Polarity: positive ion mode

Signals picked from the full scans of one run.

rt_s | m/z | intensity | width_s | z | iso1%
43 | 151.041 | 1.2e2 | 4 | - | -
43 | 255.950 | 9.4e1 | 4 | - | -
43 | 130.044 | 9.1e1 | 5 | - | -
43 | 701.799 | 6.7e1 | 4 | - | -
43 | 612.893 | 5.9e1 | 2 | - | -
43 | 296.948 | 5.6e1 | 4 | - | -
43 | 127.029 | 5.4e1 | 3 | - | -
43 | 526.909 | 5.3e1 | 3 | - | -
43 | 189.102 | 5.0e1 | 3 | - | -
44 | 140.965 | 3.2e2 | 5 | - | -
44 | 213.920 | 2.4e2 | 4 | - | -
44 | 112.972 | 1.0e2 | 5 | - | -
44 | 123.043 | 6.3e1 | 5 | - | -
44 | 147.057 | 5.5e1 | 5 | - | -
44 | 674.824 | 4.7e1 | 4 | - | -
44 | 441.883 | 5.7e1 | 4 | - | -
46 | 320.871 | 6.9e2 | 2 | - | -
46 | 510.785 | 1.4e2 | 3 | - | -
47 | 274.880 | 4.0e2 | 3 | - | -
47 | 544.735 | 3.3e2 | 3 | - | -
47 | 190.918 | 1.7e2 | 3 | - | -
47 | 444.801 | 1.2e2 | 3 | - | -
47 | 358.839 | 1.1e2 | 3 | - | -
47 | 380.772 | 3.3e2 | 2 | - | -
47 | 702.641 | 1.3e2 | 3 | - | -
47 | 618.677 | 1.2e2 | 2 | - | -
47 | 610.727 | 9.7e1 | 3 | - | -
47 | 1104.475 | 7.1e1 | 3 | - | -
47 | 1212.381 | 6.2e1 | 3 | - | -
48 | 290.851 | 2.8e3 | 3 | - | -
48 | 206.885 | 1.6e3 | 2 | - | -
48 | 122.926 | 9.8e2 | 3 | - | -
48 | 292.852 | 9.0e2 | 3 | 1 | 5
48 | 542.736 | 6.0e2 | 3 | - | -
48 | 458.776 | 5.3e2 | 3 | - | -
48 | 208.890 | 4.9e2 | 3 | - | -
48 | 460.774 | 2.6e2 | 4 | - | -
48 | 632.658 | 2.6e2 | 2 | - | -
48 | 548.697 | 1.9e2 | 2 | - | -
48 | 634.654 | 1.5e2 | 2 | - | -
48 | 550.694 | 1.1e2 | 2 | - | -
48 | 1042.472 | 8.2e1 | 3 | - | -
48 | 838.580 | 7.4e1 | 3 | - | -
48 | 124.927 | 2.0e2 | 4 | - | -
48 | 996.483 | 5.9e1 | 3 | - | -
49 | 112.900 | 4.1e2 | 2 | - | -
50 | 446.767 | 1.0e2 | 2 | - | -
50 | 348.781 | 9.1e1 | 3 | - | -
50 | 105.116 | 6.3e1 | 3 | - | -
51 | 258.117 | 2.2e2 | 3 | - | -
51 | 186.021 | 1.5e2 | 2 | - | -
51 | 310.828 | 1.1e2 | 2 | - | -
51 | 305.144 | 6.5e1 | 3 | - | -
51 | 120.069 | 4.6e1 | 3 | - | -
51 | 130.051 | 4.1e2 | 4 | 1 | 11
51 | 102.058 | 1.2e2 | 3 | - | -
52 | 215.024 | 1.5e2 | 4 | - | -
52 | 104.072 | 1.2e2 | 2 | - | -
52 | 147.080 | 2.0e2 | 4 | - | -
52 | 219.033 | 1.1e2 | 6 | - | -
54 | 455.120 | 1.5e2 | 3 | - | -
54 | 138.057 | 2.8e2 | 3 | - | -
55 | 263.020 | 5.2e2 | 7 | - | -
55 | 116.071 | 4.0e2 | 2 | - | -
56 | 543.135 | 6.6e2 | 2 | 1 | 21
56 | 489.199 | 1.3e2 | 3 | - | -
56 | 279.056 | 9.0e1 | 4 | - | -
56 | 265.024 | 5.4e1 | 3 | - | -
56 | 348.074 | 8.1e2 | 3 | 1 | 15
56 | 325.119 | 3.7e2 | 3 | - | -
56 | 335.070 | 3.3e2 | 3 | - | -
56 | 127.042 | 2.2e2 | 4 | - | -
56 | 276.126 | 2.0e2 | 2 | - | -
56 | 738.156 | 1.1e2 | 3 | 1 | 62
56 | 277.113 | 1.1e2 | 2 | - | -
56 | 484.124 | 1.0e2 | 3 | - | -
56 | 261.045 | 8.6e1 | 3 | - | -
56 | 576.103 | 6.7e1 | 4 | - | -
56 | 712.198 | 6.0e1 | 4 | - | -
57 | 382.086 | 7.9e2 | 5 | - | -
57 | 383.086 | 6.1e2 | 5 | 1 | 18
57 | 365.108 | 5.9e2 | 6 | - | -
57 | 503.211 | 8.2e1 | 2 | - | -
57 | 322.089 | 6.2e1 | 3 | - | -
57 | 337.094 | 5.7e1 | 2 | - | -
57 | 673.178 | 5.0e1 | 4 | - | -
57 | 643.178 | 1.0e2 | 3 | - | -
58 | 859.133 | 9.1e1 | 4 | - | -
58 | 797.128 | 5.5e1 | 4 | - | -
58 | 460.211 | 1.3e2 | 3 | - | -
59 | 118.089 | 1.7e2 | 4 | - | -
59 | 517.013 | 1.3e2 | 6 | - | -
60 | 277.040 | 9.7e1 | 6 | - | -
68 | 242.997 | 1.1e2 | 5 | - | -
78 | 118.089 | 1.6e2 | 3 | 1 | 6
79 | 348.074 | 6.9e2 | 3 | 1 | 15
80 | 277.044 | 5.9e1 | 5 | - | -
86 | 150.062 | 8.4e1 | 8 | - | -
86 | 133.035 | 5.6e1 | 6 | - | -
90 | 242.995 | 9.5e1 | 9 | - | -
91 | 169.017 | 1.4e2 | 7 | - | -
92 | 157.019 | 5.1e1 | 11 | - | -
92 | 129.021 | 1.6e2 | 8 | - | -
92 | 111.013 | 4.7e1 | 7 | - | -
93 | 393.991 | 1.9e2 | 6 | - | -
93 | 437.982 | 1.7e2 | 7 | - | -
93 | 438.988 | 1.4e2 | 7 | - | -
93 | 139.006 | 1.4e2 | 9 | - | -
101 | 141.963 | 7.8e1 | 11 | - | -
107 | 166.066 | 6.3e1 | 4 | - | -
107 | 165.057 | 3.9e2 | 6 | - | -
107 | 123.046 | 3.9e2 | 6 | 1 | 12
108 | 322.090 | 3.5e2 | 3 | 2 | 31
108 | 643.180 | 2.0e2 | 3 | - | -
109 | 130.056 | 7.7e1 | 3 | - | -
109 | 514.133 | 7.1e1 | 4 | - | -
109 | 332.138 | 2.1e2 | 3 | - | -
110 | 113.039 | 6.6e1 | 3 | - | -
113 | 182.082 | 5.1e2 | 3 | - | -
113 | 307.084 | 4.1e2 | 4 | 2 | 31
113 | 165.057 | 3.5e2 | 4 | - | -
113 | 613.164 | 3.5e2 | 3 | 1 | 24
113 | 136.078 | 2.0e2 | 4 | 1 | 13
113 | 308.093 | 1.1e2 | 3 | - | -
113 | 183.089 | 8.1e1 | 4 | - | -
113 | 355.084 | 7.0e1 | 3 | - | -
113 | 147.049 | 6.7e1 | 4 | - | -
113 | 408.004 | 5.3e1 | 3 | - | -
113 | 538.132 | 4.6e1 | 4 | - | -
113 | 101.026 | 1.1e2 | 4 | - | -
113 | 289.978 | 5.4e1 | 3 | - | -
113 | 346.068 | 4.9e1 | 3 | - | -
115 | 170.049 | 6.1e1 | 3 | - | -
117 | 348.078 | 2.1e2 | 3 | - | -
118 | 132.102 | 4.0e2 | 3 | - | -
119 | 268.104 | 1.1e3 | 3 | - | -
119 | 269.113 | 2.1e2 | 3 | - | -
119 | 136.066 | 1.6e2 | 3 | 1 | 8
121 | 113.968 | 4.9e1 | 6 | - | -
123 | 132.100 | 5.8e2 | 3 | - | -
123 | 133.110 | 6.8e1 | 4 | - | -
123 | 152.061 | 5.1e1 | 4 | - | -
126 | 113.969 | 5.5e1 | 16 | - | -
127 | 334.171 | 5.8e1 | 4 | - | -
128 | 158.966 | 5.2e1 | 8 | - | -
130 | 229.160 | 9.8e1 | 3 | - | -
131 | 158.964 | 5.0e1 | 6 | - | -
132 | 141.964 | 1.0e2 | 177 | - | -
137 | 158.966 | 5.4e1 | 16 | - | -
142 | 113.966 | 4.9e1 | 3 | - | -
147 | 158.969 | 5.5e1 | 12 | - | -
153 | 131.053 | 8.8e1 | 3 | - | -
153 | 149.065 | 5.1e1 | 3 | - | -
153 | 167.094 | 1.8e2 | 3 | - | -
153 | 121.088 | 1.5e2 | 3 | - | -
157 | 113.968 | 5.7e1 | 19 | - | -
158 | 384.125 | 5.6e1 | 3 | - | -
161 | 281.159 | 1.1e2 | 4 | - | -
162 | 220.123 | 3.4e2 | 4 | - | -
163 | 219.138 | 7.5e1 | 3 | - | -
166 | 113.970 | 5.6e1 | 4 | - | -
166 | 404.153 | 7.3e1 | 3 | - | -
171 | 219.057 | 7.6e1 | 3 | - | -
172 | 203.146 | 4.9e1 | 3 | - | -
175 | 474.178 | 3.6e2 | 3 | 1 | 28
176 | 158.967 | 4.9e1 | 13 | - | -
179 | 113.968 | 6.8e1 | 18 | - | -
182 | 239.156 | 1.0e2 | 4 | - | -
183 | 298.104 | 7.3e1 | 4 | - | -
183 | 501.131 | 1.2e2 | 3 | - | -
188 | 448.201 | 4.4e2 | 3 | 1 | 23
188 | 158.968 | 5.4e1 | 10 | - | -
192 | 205.101 | 3.5e2 | 4 | - | -
192 | 189.078 | 1.4e2 | 2 | - | -
193 | 307.174 | 8.7e1 | 3 | - | -
195 | 561.248 | 1.5e2 | 3 | - | -
198 | 359.236 | 5.4e1 | 2 | - | -
200 | 283.182 | 1.3e2 | 3 | - | -
203 | 113.968 | 7.6e1 | 35 | - | -
208 | 158.966 | 6.3e1 | 28 | - | -
211 | 611.172 | 7.7e1 | 3 | 1 | 35
216 | 563.147 | 7.6e1 | 3 | 1 | 23
216 | 581.150 | 4.6e3 | 3 | - | -
216 | 582.160 | 1.5e3 | 3 | 1 | 27
216 | 1162.319 | 9.2e1 | 3 | - | -
216 | 608.111 | 8.5e1 | 3 | - | -
216 | 579.139 | 6.9e1 | 3 | - | -
216 | 607.611 | 5.1e1 | 2 | - | -
217 | 580.155 | 1.1e2 | 5 | - | -
217 | 436.186 | 6.9e1 | 12 | - | -
219 | 177.060 | 1.1e2 | 3 | - | -
219 | 113.969 | 6.1e1 | 15 | - | -
220 | 449.118 | 7.2e1 | 5 | - | -
226 | 595.173 | 1.5e2 | 4 | 1 | 36
226 | 158.967 | 6.4e1 | 16 | - | -
228 | 582.160 | 1.5e3 | 7 | 1 | 26
228 | 680.078 | 4.7e1 | 6 | - | -
228 | 580.150 | 1.2e2 | 7 | - | -
228 | 579.141 | 8.1e1 | 6 | - | -
229 | 406.174 | 1.3e2 | 7 | 1 | 23
230 | 727.219 | 6.7e1 | 3 | 1 | 32
231 | 1215.219 | 5.0e1 | 3 | - | -
231 | 581.150 | 4.7e3 | 7 | - | -
231 | 1161.300 | 1.4e2 | 2 | - | -
231 | 563.144 | 1.2e2 | 3 | - | -
231 | 613.152 | 1.1e2 | 6 | 1 | 36
231 | 634.068 | 9.3e1 | 4 | 1 | 62
231 | 584.161 | 8.4e1 | 2 | - | -
231 | 245.191 | 5.3e1 | 4 | - | -
232 | 406.171 | 1.0e2 | 4 | - | -
232 | 1145.312 | 8.8e1 | 2 | - | -
233 | 565.153 | 4.6e3 | 3 | - | -
233 | 566.165 | 1.6e3 | 3 | 1 | 25
233 | 233.090 | 9.0e1 | 3 | - | -
234 | 723.101 | 7.1e1 | 2 | - | -
235 | 612.170 | 2.6e3 | 3 | 1 | 27
235 | 449.114 | 2.1e2 | 3 | - | -
235 | 610.159 | 1.9e2 | 3 | - | -
235 | 1221.315 | 1.7e2 | 4 | - | -
235 | 643.158 | 1.4e2 | 4 | 1 | 33
235 | 609.153 | 8.7e1 | 3 | - | -
235 | 627.169 | 5.9e1 | 3 | - | -
236 | 664.086 | 1.5e2 | 4 | - | -
236 | 665.087 | 1.4e2 | 4 | - | -
236 | 1274.235 | 9.6e1 | 3 | 1 | 103
237 | 515.149 | 6.1e1 | 3 | - | -
237 | 757.220 | 6.0e1 | 5 | - | -
240 | 595.168 | 2.8e2 | 4 | 1 | 37
240 | 337.065 | 8.6e1 | 4 | - | -
244 | 565.156 | 3.8e3 | 3 | 1 | 30
244 | 245.194 | 9.8e1 | 2 | - | -
244 | 547.150 | 8.2e1 | 3 | - | -
244 | 568.180 | 6.5e1 | 3 | - | -
244 | 595.174 | 5.3e1 | 3 | - | -
245 | 727.216 | 1.2e2 | 4 | - | -
245 | 434.024 | 1.0e2 | 4 | - | -
245 | 1068.127 | 8.7e1 | 2 | - | -
245 | 730.055 | 1.8e2 | 2 | 1 | 52
245 | 437.999 | 1.2e2 | 3 | - | -
246 | 611.173 | 1.4e2 | 4 | - | -
246 | 341.087 | 1.3e2 | 4 | - | -
247 | 449.110 | 1.9e3 | 3 | - | -
247 | 450.119 | 4.9e2 | 3 | - | -
249 | 566.164 | 2.0e3 | 4 | 1 | 25
249 | 547.151 | 2.0e2 | 3 | - | -
249 | 1129.315 | 7.8e1 | 3 | 1 | 69
249 | 618.077 | 7.8e1 | 3 | 1 | 57
249 | 587.138 | 5.2e1 | 4 | 1 | 35
250 | 565.148 | 5.2e3 | 2 | - | -
250 | 1182.232 | 7.1e1 | 3 | 1 | 103
251 | 181.056 | 5.9e1 | 5 | - | -
253 | 595.177 | 2.6e2 | 3 | - | -
256 | 236.187 | 3.7e2 | 3 | - | -
257 | 596.177 | 2.8e3 | 4 | 1 | 25
257 | 433.120 | 2.9e2 | 3 | 1 | 26
257 | 1242.246 | 1.3e2 | 3 | 1 | 82
257 | 648.086 | 2.1e2 | 3 | - | -
257 | 649.092 | 1.5e2 | 4 | - | -
258 | 617.153 | 6.4e1 | 4 | - | -
260 | 480.232 | 4.0e2 | 3 | 1 | 26
263 | 757.207 | 3.7e3 | 3 | 1 | 35
263 | 179.075 | 9.3e1 | 3 | - | -
263 | 811.124 | 5.0e1 | 3 | - | -
263 | 565.159 | 1.8e2 | 3 | - | -
265 | 787.218 | 4.6e3 | 3 | 1 | 34
265 | 626.187 | 2.8e3 | 3 | 1 | 24
265 | 679.103 | 1.1e2 | 3 | - | -
265 | 1302.271 | 8.4e1 | 3 | - | -
265 | 482.247 | 3.1e2 | 3 | - | -
265 | 678.100 | 1.5e2 | 3 | - | -
265 | 463.134 | 1.2e2 | 4 | - | -
268 | 480.230 | 3.9e2 | 2 | - | -
268 | 113.969 | 6.4e1 | 9 | - | -
270 | 483.252 | 5.9e1 | 4 | - | -
271 | 596.185 | 6.2e1 | 4 | - | -
271 | 683.151 | 7.6e2 | 3 | 1 | 34
271 | 653.140 | 1.0e2 | 3 | - | -
271 | 715.147 | 8.1e1 | 3 | - | -
273 | 433.121 | 3.2e2 | 3 | - | -
276 | 113.967 | 6.1e1 | 5 | - | -
279 | 503.198 | 5.3e2 | 3 | 1 | 31
279 | 757.205 | 2.2e2 | 3 | 1 | 34
279 | 311.135 | 1.7e2 | 2 | - | -
279 | 341.147 | 1.5e2 | 4 | - | -
279 | 538.237 | 1.1e2 | 3 | - | -
279 | 593.155 | 1.0e2 | 4 | - | -
279 | 520.200 | 9.4e1 | 3 | - | -
279 | 358.146 | 8.3e1 | 3 | - | -
279 | 669.177 | 7.5e1 | 3 | - | -
280 | 787.214 | 1.2e2 | 4 | 1 | 49
281 | 147.048 | 2.0e2 | 4 | 1 | 12
283 | 463.131 | 3.3e2 | 3 | 1 | 24
284 | 449.116 | 3.6e2 | 3 | 1 | 22
285 | 339.079 | 1.4e2 | 5 | - | -
286 | 321.067 | 9.7e1 | 4 | - | -
286 | 113.969 | 6.4e1 | 21 | 1 | 13
287 | 595.172 | 5.4e1 | 5 | - | -
288 | 158.967 | 6.7e1 | 34 | - | -
290 | 147.048 | 9.4e1 | 3 | - | -
290 | 375.014 | 6.8e1 | 3 | - | -
291 | 801.226 | 7.2e3 | 3 | 1 | 34
291 | 855.144 | 7.2e1 | 4 | 1 | 40
291 | 177.061 | 6.7e1 | 5 | - | -
291 | 854.141 | 4.9e1 | 3 | - | -
291 | 741.209 | 2.5e3 | 4 | 1 | 38
292 | 493.142 | 4.5e2 | 4 | 1 | 25
292 | 331.089 | 4.5e2 | 4 | - | -
292 | 494.141 | 1.2e2 | 4 | - | -
292 | 772.222 | 3.2e3 | 4 | 1 | 27
292 | 825.144 | 1.1e2 | 5 | 1 | 39
292 | 793.192 | 4.8e1 | 3 | - | -
293 | 825.135 | 9.7e1 | 3 | 1 | 43
294 | 655.197 | 2.9e2 | 3 | - | -
294 | 656.193 | 9.0e1 | 4 | - | -
294 | 347.085 | 8.0e1 | 3 | - | -
296 | 515.159 | 2.1e2 | 2 | - | -
299 | 671.192 | 6.5e1 | 4 | - | -
299 | 182.195 | 7.4e1 | 5 | 1 | 14
300 | 158.967 | 7.4e1 | 10 | - | -
302 | 639.197 | 1.1e3 | 3 | 1 | 33
302 | 113.966 | 5.6e1 | 5 | - | -
305 | 577.162 | 4.5e2 | 3 | 1 | 27
306 | 317.039 | 4.9e1 | 4 | - | -
307 | 625.187 | 2.6e2 | 3 | 1 | 33
307 | 741.210 | 3.0e2 | 3 | 1 | 33
309 | 801.229 | 1.4e2 | 3 | 1 | 38
310 | 771.220 | 3.6e2 | 4 | 1 | 42
310 | 639.207 | 4.9e1 | 4 | - | -
311 | 799.185 | 5.9e1 | 4 | - | -
314 | 353.094 | 2.7e2 | 2 | 1 | 21
315 | 859.198 | 5.9e2 | 3 | - | -
315 | 861.211 | 8.3e1 | 4 | - | -
317 | 829.186 | 8.8e1 | 5 | - | -
317 | 353.096 | 2.0e2 | 5 | - | -
317 | 331.091 | 8.8e1 | 5 | - | -
318 | 493.129 | 3.9e3 | 3 | - | -
318 | 494.139 | 1.2e3 | 4 | 1 | 28
318 | 985.271 | 8.2e2 | 3 | 1 | 57
318 | 492.133 | 9.9e1 | 4 | - | -
318 | 1039.193 | 8.8e1 | 4 | 1 | 43
318 | 588.084 | 7.2e1 | 4 | - | -
318 | 1038.189 | 7.9e1 | 4 | - | -
319 | 592.071 | 4.9e1 | 4 | - | -
319 | 463.131 | 2.8e2 | 4 | 1 | 23
319 | 214.187 | 6.9e1 | 3 | - | -
320 | 845.212 | 5.1e1 | 5 | - | -
325 | 111.022 | 5.4e1 | 31 | - | -
329 | 744.214 | 4.9e1 | 3 | - | -
331 | 493.140 | 4.2e2 | 4 | 1 | 22
331 | 719.225 | 5.8e2 | 4 | 1 | 35
331 | 515.159 | 1.9e2 | 4 | - | -
331 | 754.266 | 8.9e1 | 3 | - | -
331 | 745.206 | 8.1e1 | 4 | - | -
332 | 689.215 | 5.5e2 | 4 | 1 | 31
336 | 141.964 | 1.2e2 | 52 | - | -
337 | 128.956 | 4.6e1 | 8 | - | -
338 | 719.230 | 7.7e1 | 3 | - | -
340 | 801.231 | 2.2e2 | 5 | 1 | 49
342 | 689.216 | 5.1e2 | 4 | 1 | 36
344 | 690.214 | 1.8e2 | 5 | 1 | 33
345 | 771.221 | 5.8e1 | 3 | - | -
346 | 411.046 | 2.6e2 | 5 | 1 | 17
346 | 331.088 | 5.2e1 | 5 | - | -
349 | 557.173 | 1.9e2 | 4 | 1 | 31
350 | 557.168 | 1.7e2 | 4 | 1 | 34
350 | 113.969 | 8.3e1 | 85 | - | -
362 | 699.201 | 8.3e1 | 4 | 1 | 34
367 | 689.214 | 1.0e2 | 6 | 1 | 46
370 | 128.957 | 5.0e1 | 43 | - | -
372 | 557.171 | 4.9e1 | 5 | 1 | 27
376 | 689.216 | 5.4e1 | 5 | - | -
383 | 764.269 | 4.7e1 | 4 | - | -
383 | 761.234 | 1.0e3 | 5 | 1 | 40
383 | 557.172 | 4.5e2 | 5 | 1 | 34
383 | 796.275 | 2.4e2 | 4 | - | -
383 | 873.184 | 8.3e1 | 6 | 1 | 51
392 | 155.004 | 4.8e1 | 13 | - | -
405 | 158.967 | 8.7e1 | 129 | - | -
406 | 113.969 | 7.8e1 | 63 | - | -
410 | 113.967 | 6.6e1 | 6 | - | -
421 | 128.956 | 5.4e1 | 37 | - | -
423 | 332.093 | 6.2e1 | 7 | - | -
425 | 527.162 | 1.3e2 | 5 | - | -
425 | 155.004 | 4.7e1 | 7 | - | -
427 | 293.220 | 1.5e2 | 4 | - | -
427 | 195.144 | 6.9e1 | 3 | - | -
428 | 275.209 | 2.2e2 | 5 | 1 | 20
428 | 364.144 | 1.1e2 | 4 | 1 | 27
428 | 710.380 | 5.1e1 | 3 | 1 | 64
435 | 141.964 | 1.4e2 | 86 | - | -
436 | 527.159 | 7.6e1 | 6 | 1 | 36
448 | 128.956 | 5.8e1 | 20 | - | -
449 | 158.967 | 8.1e1 | 18 | 1 | 12
453 | 295.233 | 1.3e2 | 5 | 1 | 21
453 | 195.142 | 9.5e1 | 5 | - | -
453 | 277.220 | 9.1e1 | 6 | - | -
453 | 714.400 | 5.6e1 | 3 | - | -
453 | 366.159 | 4.6e1 | 5 | - | -
454 | 714.410 | 5.5e1 | 5 | - | -
458 | 598.324 | 5.9e1 | 5 | - | -
